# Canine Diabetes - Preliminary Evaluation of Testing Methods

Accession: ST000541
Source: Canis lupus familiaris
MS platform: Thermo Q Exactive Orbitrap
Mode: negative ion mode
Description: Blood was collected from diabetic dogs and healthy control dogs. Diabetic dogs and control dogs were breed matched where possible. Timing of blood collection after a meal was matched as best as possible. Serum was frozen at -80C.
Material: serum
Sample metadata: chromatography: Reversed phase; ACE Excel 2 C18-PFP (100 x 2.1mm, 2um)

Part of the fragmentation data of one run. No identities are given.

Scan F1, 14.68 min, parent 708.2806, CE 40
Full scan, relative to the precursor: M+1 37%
92.0892 2
116.9285 100
184.9163 3

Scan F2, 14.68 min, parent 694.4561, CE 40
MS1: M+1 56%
85.0292 82
86.0242 100
96.1059 59
101.8592 60
206.8453 66
218.0667 73
281.7885 66
418.9301 74

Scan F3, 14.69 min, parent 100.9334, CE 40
83.9303 2
100.9334 100

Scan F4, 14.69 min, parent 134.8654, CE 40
99.9257 28
134.8657 100

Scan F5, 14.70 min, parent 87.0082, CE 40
51.8882 12
55.4449 12
61.8736 13
63.1717 12
75.5352 13
87.0081 100

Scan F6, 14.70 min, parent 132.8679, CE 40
65.0140 1
92.0879 2
97.9316 1
132.8680 100

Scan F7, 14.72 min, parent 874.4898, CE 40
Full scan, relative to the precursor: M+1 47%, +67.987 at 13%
99.9258 6
116.9286 100
303.2318 4

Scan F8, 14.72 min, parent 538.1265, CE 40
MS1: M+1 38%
92.0814 29
99.9256 100
102.9289 14
109.8565 13
118.9246 15
408.0116 14
422.1746 14
474.1291 31
525.7445 17

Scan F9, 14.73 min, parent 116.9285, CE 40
99.9258 37
100.9257 1
116.9286 100

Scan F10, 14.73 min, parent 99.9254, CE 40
69.0822 1
97.9311 7
99.9258 100

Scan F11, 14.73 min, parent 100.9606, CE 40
83.9303 7
100.9608 100

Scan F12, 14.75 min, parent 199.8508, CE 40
67.8995 5
92.0806 16
99.9259 72
100.0053 4
170.0619 5
170.1265 5
178.8303 5
199.8520 100

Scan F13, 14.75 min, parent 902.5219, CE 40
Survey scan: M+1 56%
99.9259 9
100.9336 3
116.9286 100
117.9290 10
118.9271 4
644.9488 3

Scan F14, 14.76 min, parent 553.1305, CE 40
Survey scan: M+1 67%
50.0784 10
53.9001 10
116.9286 100
158.1542 12
393.7039 11
466.7641 12

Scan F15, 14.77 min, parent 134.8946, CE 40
99.9258 8
134.8947 100

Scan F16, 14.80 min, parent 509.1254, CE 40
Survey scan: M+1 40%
79.9568 19
92.0866 19
99.9259 100
100.9331 14
115.9207 16
173.9444 15
176.8958 14
177.9032 49
177.9393 21
509.1234 24

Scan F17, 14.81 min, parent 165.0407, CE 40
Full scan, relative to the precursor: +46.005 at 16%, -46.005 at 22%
74.9904 11
82.0406 2
91.0219 9
93.0013 9
96.9690 4
116.9290 4
121.0298 3
121.9051 2
149.0095 100
165.0407 14

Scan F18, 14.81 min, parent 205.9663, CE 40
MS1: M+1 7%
99.9258 97
106.0409 100
137.0733 46
138.0965 43

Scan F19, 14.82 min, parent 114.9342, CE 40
97.9311 34
114.9342 100

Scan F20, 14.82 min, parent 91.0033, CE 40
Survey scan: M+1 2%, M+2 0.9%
51.7887 26
60.4603 29
65.0139 100

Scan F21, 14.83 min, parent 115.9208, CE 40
97.9312 6
99.9258 100

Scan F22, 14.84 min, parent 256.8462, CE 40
99.9257 8
116.9286 100

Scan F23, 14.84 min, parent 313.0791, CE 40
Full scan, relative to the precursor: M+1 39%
74.9902 31
91.0217 100
92.0873 24
93.0013 32
100.9330 12
115.9207 9
150.0999 7

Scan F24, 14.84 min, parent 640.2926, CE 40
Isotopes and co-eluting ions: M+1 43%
64.0659 3
99.9255 3
101.0963 2
116.9287 100
221.1009 3
282.8294 3
330.2124 3
427.3472 3

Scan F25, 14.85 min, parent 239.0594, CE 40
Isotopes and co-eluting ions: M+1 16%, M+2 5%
59.9814 3
65.0828 3
74.9904 17
91.0218 23
93.0010 13
115.9207 4
116.9285 7
149.0094 13
206.9973 4
223.0290 100

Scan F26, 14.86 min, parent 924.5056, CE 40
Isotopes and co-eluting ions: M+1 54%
99.9254 4
116.9287 100
229.0071 5
272.0279 5
390.9318 4
433.0333 5
460.9851 5
909.8056 5

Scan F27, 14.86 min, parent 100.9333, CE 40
83.9304 1
100.9334 100

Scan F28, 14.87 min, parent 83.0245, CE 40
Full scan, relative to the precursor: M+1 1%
66.9585 2
68.0013 1
83.0247 100

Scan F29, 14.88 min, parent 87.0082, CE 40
50.3056 19
50.3323 17
60.3890 17
82.9828 19
87.0084 100

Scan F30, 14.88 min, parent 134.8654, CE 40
99.9257 35
134.8657 100

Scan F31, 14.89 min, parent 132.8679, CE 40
65.0141 2
97.9311 1
106.0409 1
114.9360 1
132.8680 100

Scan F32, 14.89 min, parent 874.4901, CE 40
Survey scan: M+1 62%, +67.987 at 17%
78.9586 3
92.0870 3
99.9259 4
116.9286 100
303.2341 7
814.5364 3

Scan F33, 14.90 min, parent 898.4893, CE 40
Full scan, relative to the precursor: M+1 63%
99.9259 8
112.9857 4
114.9342 4
116.9286 100
873.8190 2

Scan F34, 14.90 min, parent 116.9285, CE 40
99.9258 35
100.9257 1
116.9286 100

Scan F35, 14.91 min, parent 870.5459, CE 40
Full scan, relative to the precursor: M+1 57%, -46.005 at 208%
112.9855 100
137.9924 10
296.2435 13
651.2551 12
826.3825 14
842.4993 12

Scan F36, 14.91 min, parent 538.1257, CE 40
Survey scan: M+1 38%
56.9151 15
99.9258 100
118.9240 23
197.2109 18
474.1290 20

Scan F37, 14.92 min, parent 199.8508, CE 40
66.9796 4
75.0477 4
92.0797 10
99.9258 64
155.8327 4
162.8392 4
164.8358 4
170.9753 4
199.8515 100

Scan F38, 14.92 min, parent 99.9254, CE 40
78.9775 1
83.9306 1
97.9311 6
99.9258 100

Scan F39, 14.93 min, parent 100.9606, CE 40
83.9304 9
100.9607 100

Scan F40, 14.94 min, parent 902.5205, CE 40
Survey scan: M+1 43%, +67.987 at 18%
98.0907 3
99.9262 5
100.9334 3
115.9209 3
116.9287 100
117.9290 10
324.8352 3
535.2827 4
683.1330 3
852.9843 3
